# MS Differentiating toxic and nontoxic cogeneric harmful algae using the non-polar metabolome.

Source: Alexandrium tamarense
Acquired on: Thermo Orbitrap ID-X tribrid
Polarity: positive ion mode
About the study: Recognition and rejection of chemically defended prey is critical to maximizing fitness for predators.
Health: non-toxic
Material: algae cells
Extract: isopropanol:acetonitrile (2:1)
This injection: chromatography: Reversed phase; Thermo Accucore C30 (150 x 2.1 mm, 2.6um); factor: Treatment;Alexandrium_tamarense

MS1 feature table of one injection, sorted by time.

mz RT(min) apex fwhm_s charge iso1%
774.661 7.23 3.8e5 7 1 55
922.786 7.24 3.2e6 4 1 63
1501.967 7.24 2.4e6 3 1 92
866.723 7.24 2.3e6 4 1 49
860.734 7.24 1.5e6 8 1 64
721.578 7.24 1.4e6 4 1 50
744.654 7.24 1.1e6 4 1 46
772.685 7.24 7.0e5 3 1 41
876.708 7.24 5.0e5 4 - -
1002.755 7.24 3.7e5 3 1 68
850.692 7.25 2.1e6 4 1 55
1707.349 7.25 5.1e5 2 1 111
743.633 7.25 4.7e5 3 - -
904.739 7.25 4.7e5 3 1 56
859.622 7.25 3.7e5 3 1 55
916.739 7.26 2.6e6 3 1 70
900.708 7.26 1.0e6 4 1 75
1739.325 7.26 5.7e5 3 1 58
1733.366 7.26 5.6e5 3 - -
1735.373 7.26 4.4e5 3 1 71
883.622 7.26 3.9e5 4 - -
1395.069 7.26 3.8e5 3 1 79
836.734 7.27 8.6e5 4 1 78
943.736 7.27 6.8e5 4 1 73
884.625 7.27 5.3e5 3 - -
909.637 7.27 4.4e5 4 1 82
1760.384 7.27 3.5e5 4 1 96
938.781 7.28 2.6e6 4 1 72
791.616 7.28 7.2e5 3 1 59
906.812 7.28 4.7e5 4 1 70
1516.062 7.28 3.7e5 4 1 50
1008.859 7.28 3.3e5 2 - -
856.739 7.29 1.3e6 3 1 53
762.661 7.29 1.1e6 4 1 59
813.680 7.29 9.2e5 3 1 22
930.812 7.29 8.0e5 4 1 65
870.755 7.29 6.9e5 4 1 66
1452.984 7.29 4.7e5 2 1 60
1063.698 7.29 3.7e5 4 - -
864.765 7.29 3.6e5 6 1 56
1018.786 7.30 3.4e6 4 1 70
945.694 7.30 3.0e6 5 1 70
1024.833 7.30 2.5e6 4 1 79
812.677 7.30 1.8e6 6 1 47
968.770 7.30 1.7e6 5 1 75
974.818 7.30 7.0e5 3 - -
1011.684 7.30 6.8e5 4 1 84
1018.769 7.30 6.0e5 3 1 26
978.755 7.30 5.4e5 3 - -
173.449 7.30 4.6e5 4 - -
944.828 7.30 4.6e5 4 1 59
1086.818 7.30 4.2e5 2 1 72
1046.817 7.30 4.0e5 4 1 62
1863.438 7.30 3.5e5 3 - -
1421.142 7.30 3.4e5 4 1 86
918.755 7.31 5.5e5 5 - -
810.697 7.31 5.4e5 5 - -
737.608 7.31 5.4e5 3 1 53
1963.475 7.31 4.9e5 2 1 120
740.619 7.31 3.8e5 4 - -
1914.462 7.31 3.6e5 3 1 72
1032.802 7.31 3.5e5 5 1 74
824.713 7.32 2.5e6 3 1 48
1045.726 7.32 2.4e6 3 1 68
838.728 7.32 1.4e6 3 1 58
1110.848 7.32 1.3e6 3 1 78
1068.801 7.32 1.0e6 4 1 82
1124.864 7.32 8.0e5 3 1 107
910.750 7.32 7.8e5 6 1 54
754.635 7.32 7.1e5 3 1 54
338.342 7.32 5.3e5 28 - -
1574.218 7.32 4.2e5 4 1 51
1016.770 7.33 2.3e6 6 1 61
1402.968 7.33 1.3e6 3 1 76
952.739 7.33 4.8e5 4 1 60
1238.880 7.33 4.6e5 3 1 70
1317.380 7.33 4.4e5 4 1 125
1144.366 7.33 3.6e5 4 1 39
1303.364 7.33 1.2e6 4 1 122
838.750 7.34 1.5e6 4 1 59
892.739 7.34 1.2e6 3 - -
843.705 7.34 8.5e5 4 1 46
1018.828 7.34 4.0e5 3 1 54
1442.046 7.34 4.0e5 4 1 104
919.679 7.35 2.6e6 4 1 82
984.802 7.35 2.1e6 3 1 68
948.801 7.35 1.9e6 4 1 75
998.817 7.35 1.3e6 4 1 86
943.758 7.35 8.8e5 4 - -
876.708 7.35 8.4e5 4 1 66
936.793 7.35 7.5e5 4 1 18
800.677 7.35 4.1e5 7 1 53
869.663 7.36 3.4e6 4 1 57
770.666 7.36 2.6e6 4 1 64
1327.063 7.36 9.7e5 4 1 100
715.545 7.36 8.6e5 4 1 68
1510.153 7.37 9.0e5 4 1 107
1447.168 7.37 7.8e5 4 1 110
1473.184 7.38 1.5e6 4 1 81
942.755 7.38 1.0e6 3 - -
413.266 7.38 7.3e5 9 - -
819.648 7.38 4.7e5 3 1 49
858.755 7.39 3.2e6 3 1 62
872.770 7.39 2.3e6 3 1 61
816.708 7.39 1.6e6 3 1 48
1066.786 7.39 1.3e6 3 1 83
1587.231 7.39 4.3e5 3 1 95
978.755 7.40 8.6e5 4 1 73
1405.121 7.40 3.8e5 4 1 81
550.417 7.40 3.3e5 3 1 41
868.739 7.41 2.8e6 4 1 64
994.777 7.41 9.6e5 4 - -
1537.172 7.41 6.7e5 3 - -
882.755 7.41 4.2e5 3 1 86
1042.786 7.42 2.3e6 4 1 81
1713.397 7.42 1.2e6 3 1 131
1644.124 7.42 1.1e6 4 1 137
1718.352 7.42 8.9e5 3 1 120
862.750 7.42 7.6e5 6 1 72
812.713 7.42 4.2e5 3 - -
934.786 7.43 3.4e6 4 1 61
867.718 7.43 1.4e6 8 - -
1768.368 7.43 1.4e6 4 1 107
946.786 7.43 1.3e6 5 1 80
932.771 7.43 9.5e5 3 - -
911.653 7.43 8.3e5 5 1 65
1431.137 7.43 5.0e5 4 1 91
931.750 7.43 4.5e5 4 1 42
777.680 7.43 4.1e5 5 - -
1763.412 7.44 2.6e6 3 1 125
1377.383 7.44 1.7e6 3 1 89
1380.382 7.44 9.9e5 4 1 89
896.770 7.44 7.8e5 5 1 57
1737.398 7.44 7.0e5 3 1 145
1216.387 7.44 6.6e5 4 1 96
963.666 7.44 5.1e5 4 1 85
1219.385 7.44 4.5e5 3 - -
939.785 7.44 4.2e5 4 - -
1392.400 7.44 4.1e5 3 1 78
1761.399 7.44 4.0e5 4 1 76
1431.049 7.44 3.8e5 4 - -
1813.428 7.44 2.1e6 3 1 92
1818.384 7.44 7.7e5 4 1 144
1863.444 7.44 4.7e5 3 - -
969.773 7.45 2.7e6 3 1 24
902.723 7.45 2.3e6 4 1 82
919.679 7.45 1.8e6 5 - -
958.786 7.45 1.5e6 3 1 45
826.692 7.45 1.4e6 3 1 62
852.708 7.45 1.4e6 4 1 69
173.448 7.45 8.8e5 4 - -
1787.413 7.45 8.8e5 3 1 134
933.774 7.45 7.5e5 5 - -
996.801 7.45 7.0e5 4 1 98
971.710 7.45 6.8e5 8 1 65
776.677 7.45 5.6e5 4 - -
1865.453 7.45 5.4e5 3 1 73
1837.429 7.45 5.1e5 2 1 133
1494.077 7.45 4.8e5 3 - -
1743.356 7.45 4.3e5 4 1 66
1792.368 7.45 4.2e5 3 1 137
961.668 7.45 4.0e5 4 1 97
1550.010 7.45 3.5e5 6 - -
712.645 7.45 3.5e5 6 - -
1869.403 7.45 3.5e5 3 - -
998.817 7.46 2.8e6 4 1 81
1487.200 7.46 1.5e6 4 1 117
972.801 7.46 1.1e6 3 1 62
1036.833 7.46 9.1e5 4 1 70
893.663 7.46 7.9e5 4 1 68
1050.849 7.46 7.1e5 3 1 79
1423.100 7.46 4.3e5 3 1 101
983.790 7.46 4.0e5 4 - -
1391.399 7.46 3.9e5 4 - -
1421.452 7.46 3.7e5 4 1 88
535.430 7.46 3.5e5 4 - -
1840.444 7.46 3.3e5 4 1 96
1018.786 7.47 2.0e6 4 1 80
1571.994 7.47 7.8e5 4 1 92
1106.838 7.47 5.5e5 6 1 67
982.786 7.47 3.7e5 5 - -
1449.173 7.48 1.3e6 3 1 98
1518.078 7.48 5.0e5 5 1 90
1445.154 7.48 3.6e5 3 1 93
1563.189 7.48 3.6e5 2 - -
1544.093 7.49 2.5e6 5 1 112
1012.833 7.49 2.0e6 7 1 79
815.547 7.49 1.8e6 4 1 51
1026.849 7.49 1.8e6 6 1 64
1068.802 7.49 1.7e6 3 1 69
1570.109 7.49 1.5e6 4 1 88
970.786 7.49 1.2e6 3 1 53
1409.939 7.49 1.0e6 5 1 87
1430.999 7.49 9.2e5 3 1 84
738.661 7.49 8.3e5 4 1 42
898.786 7.49 5.8e5 3 - -
902.652 7.49 4.3e5 4 1 64
1551.014 7.49 3.8e5 7 - -
916.668 7.49 3.7e5 5 - -
810.697 7.49 3.7e5 3 1 64
997.726 7.50 2.8e6 3 1 64
1062.849 7.50 2.1e6 4 1 85
947.710 7.50 2.0e6 6 1 72
1076.864 7.50 1.7e6 3 1 86
940.796 7.50 9.0e5 3 1 56
1431.921 7.50 4.2e5 3 1 90
734.587 7.51 1.9e6 4 1 55
764.677 7.51 1.1e6 4 1 54
1591.175 7.52 1.0e6 4 1 92
717.561 7.52 8.5e5 3 1 57
897.695 7.53 1.1e6 3 1 62
836.749 7.53 9.6e5 4 1 62
923.854 7.53 6.8e5 3 1 71
937.870 7.53 5.3e5 5 - -
938.873 7.53 5.3e5 3 - -
920.770 7.53 5.3e5 3 - -
887.653 7.53 4.2e5 3 1 68
908.771 7.53 3.4e5 3 1 58
894.755 7.54 2.8e6 3 1 56
878.723 7.54 2.5e6 4 1 75
976.833 7.54 8.4e5 4 - -
922.786 7.54 6.0e5 3 1 85
1716.416 7.54 4.3e5 8 - -
934.844 7.54 4.0e5 5 - -
1444.062 7.55 1.7e6 4 1 96
944.772 7.55 1.6e6 3 - -
945.774 7.55 1.6e6 5 - -
865.769 7.55 6.9e5 4 - -
937.669 7.55 4.7e5 4 1 57
1765.429 7.55 4.7e5 3 1 164
1816.448 7.55 4.3e5 3 - -
1407.127 7.55 3.8e5 4 1 93
928.739 7.56 2.2e6 4 1 64
1658.161 7.56 4.6e5 3 1 123
989.682 7.56 3.7e5 2 - -
679.603 7.56 3.6e5 4 1 64
1770.384 7.56 3.5e5 4 1 135
1044.801 7.56 3.3e5 7 - -
1470.077 7.56 2.9e6 4 1 82
1501.216 7.56 1.6e6 3 1 90
1689.397 7.56 1.1e6 4 1 103
864.765 7.56 7.5e5 6 - -
1290.406 7.56 5.0e5 3 1 100
1842.463 7.56 3.4e5 4 - -
1568.306 7.57 1.1e6 3 1 103
1451.402 7.57 9.5e5 4 - -
1475.200 7.57 7.8e5 3 1 110
1694.353 7.57 7.6e5 3 1 88
848.734 7.57 6.4e5 3 1 49
980.770 7.57 6.1e5 4 1 53
1739.413 7.57 5.9e5 2 1 90
832.739 7.57 5.8e5 3 - -
1495.469 7.57 4.4e5 3 1 90
1465.418 7.57 3.9e5 3 1 105
898.786 7.58 2.3e6 4 1 51
904.739 7.58 1.5e6 4 1 73
1452.403 7.58 1.4e6 4 1 84
846.755 7.58 1.4e6 3 1 56
1613.366 7.58 1.3e6 3 1 115
1563.351 7.58 1.3e6 3 1 107
1094.817 7.58 1.3e6 4 1 67
1605.190 7.58 8.5e5 5 1 90
1639.380 7.58 7.6e5 4 1 110
828.708 7.58 7.0e5 14 - -
173.448 7.58 6.8e5 4 - -
545.457 7.58 6.6e5 4 - -
811.622 7.58 6.4e5 4 1 43
1595.006 7.58 5.9e5 3 1 64
495.441 7.58 5.3e5 3 - -
1592.306 7.58 5.2e5 3 1 105
1467.418 7.58 4.3e5 4 1 91
1745.372 7.58 3.9e5 3 - -
1638.370 7.58 3.8e5 3 - -
773.666 7.58 3.3e5 3 - -
1618.321 7.59 1.1e6 3 1 130
954.755 7.59 1.0e6 7 1 72
1587.351 7.59 7.5e5 3 1 77
896.770 7.59 6.4e5 3 - -
1663.382 7.59 6.4e5 3 1 111
898.750 7.59 5.4e5 6 1 72
1644.335 7.59 5.2e5 4 1 79
861.637 7.59 4.9e5 4 1 70
1668.336 7.59 3.8e5 3 1 136
1642.321 7.59 3.5e5 2 1 79
868.739 7.60 2.5e6 3 1 66
819.648 7.60 2.2e6 4 1 49
882.755 7.60 3.7e5 4 1 87
802.692 7.61 7.5e5 8 1 52
726.661 7.61 4.7e5 4 1 63
994.786 7.62 1.2e6 3 1 72
1433.153 7.62 8.6e5 4 1 111
1670.350 7.62 5.2e5 4 1 109
1901.206 7.62 4.2e5 4 1 110
1459.169 7.63 1.5e6 4 1 95
866.781 7.63 8.3e5 5 1 67
1672.176 7.63 8.2e5 4 1 108
1558.129 7.63 6.9e5 4 1 109
1720.368 7.63 5.3e5 3 1 92
1724.390 7.63 4.6e5 2 - -
1527.087 7.63 4.5e5 4 - -
1520.093 7.63 4.1e5 3 1 99
1715.412 7.63 4.0e5 3 - -
900.744 7.63 3.8e5 4 1 70
1529.100 7.63 3.6e5 4 1 66
852.744 7.63 3.4e5 3 - -
871.737 7.63 3.3e5 4 1 71
870.755 7.64 1.8e6 6 - -
913.668 7.64 6.3e5 4 1 81
1489.216 7.64 6.1e5 5 1 98
1767.443 7.64 5.9e5 4 1 123
1772.399 7.64 5.7e5 4 1 117
1573.215 7.64 4.1e5 4 1 91
823.823 7.64 3.8e5 4 1 50
736.718 7.64 3.4e5 4 - -
1515.231 7.65 1.6e6 4 1 117
1020.801 7.65 4.6e5 6 - -
1817.459 7.65 4.3e5 3 1 131
934.786 7.65 4.2e5 3 1 81
1012.833 7.66 2.4e6 4 1 76
1455.032 7.66 1.3e6 4 1 116
971.789 7.66 8.8e5 4 - -
970.787 7.66 8.7e5 4 - -
1528.091 7.66 4.1e5 5 - -
949.805 7.66 3.4e5 4 - -
1822.416 7.66 3.3e5 3 1 127
1026.848 7.67 1.7e6 4 1 79
1496.093 7.67 6.1e5 4 1 126
464.373 7.67 4.5e5 15 - -
963.684 7.67 4.1e5 3 1 49
772.649 7.67 2.3e6 4 1 51
1120.833 7.67 1.8e6 3 1 73
1484.093 7.67 8.5e5 4 1 112
1458.077 7.67 7.9e5 4 1 102
930.755 7.67 5.3e5 5 1 62
778.692 7.67 4.1e5 5 1 62
777.604 7.68 6.2e5 3 1 34
413.266 7.68 6.1e5 8 1 23
1696.368 7.68 5.7e5 2 1 92
1364.424 7.68 4.0e5 4 1 118
1132.854 7.69 1.1e6 9 1 81
1473.184 7.69 1.0e6 4 1 91
1525.421 7.69 6.7e5 3 1 134
1620.337 7.69 6.5e5 2 1 71
1615.382 7.69 5.8e5 2 1 132
1646.352 7.69 5.1e5 3 1 84
837.637 7.69 5.0e5 3 1 57
907.522 7.69 4.6e5 6 1 67
1692.416 7.69 4.1e5 3 - -
1827.189 7.69 4.0e5 4 1 131
830.723 7.69 3.8e5 3 - -
1697.052 7.70 2.4e6 3 1 126
844.739 7.70 2.1e6 4 1 79
872.770 7.70 6.3e5 4 1 69
858.755 7.70 5.9e5 3 - -
1433.015 7.70 4.9e5 4 1 138
1672.367 7.70 4.8e5 3 1 96
890.781 7.70 4.4e5 4 1 48
873.694 7.71 2.9e6 5 1 74
896.771 7.71 2.0e6 4 1 56
1546.108 7.71 8.5e5 4 1 87
1667.412 7.71 7.3e5 6 1 96
1722.383 7.71 6.0e5 3 1 130
1743.443 7.71 5.1e5 8 1 100
1748.396 7.71 3.3e5 2 1 114
1717.429 7.72 1.2e6 3 1 132
1774.414 7.72 5.5e5 5 1 131
1448.172 7.72 3.5e5 7 - -
1824.431 7.73 1.1e6 4 1 105
939.684 7.73 7.9e5 6 1 68
924.801 7.73 7.5e5 5 - -
1768.447 7.73 6.7e5 3 - -
940.796 7.73 5.5e5 4 1 79
991.698 7.73 5.3e5 5 - -
1793.459 7.73 3.6e5 4 1 138
1014.848 7.74 2.5e6 4 1 76
767.695 7.74 1.8e6 2 1 53
975.820 7.74 1.8e6 4 1 26
1769.458 7.74 1.7e6 3 1 152
974.817 7.74 1.6e6 5 - -
173.449 7.74 1.2e6 4 - -
997.794 7.74 1.2e6 4 - -
804.708 7.74 1.1e6 4 1 65
1136.876 7.74 1.0e6 6 - -
925.805 7.74 8.5e5 4 - -
949.726 7.74 7.7e5 8 1 58
959.782 7.74 7.3e5 4 1 30
1845.490 7.74 7.2e5 4 1 110
573.488 7.74 6.1e5 4 1 37
903.763 7.74 4.6e5 4 - -
1001.747 7.74 4.3e5 5 - -
473.431 7.74 3.9e5 6 - -
623.504 7.74 3.9e5 4 - -
1028.864 7.75 1.4e6 4 1 64
1671.037 7.75 3.9e5 6 - -
1919.506 7.76 1.9e6 3 1 149
824.770 7.76 1.9e6 4 1 57
1078.879 7.76 1.5e6 4 1 92
1874.446 7.76 1.1e6 4 1 157
956.771 7.76 1.1e6 6 1 75
173.448 7.76 9.4e5 6 - -
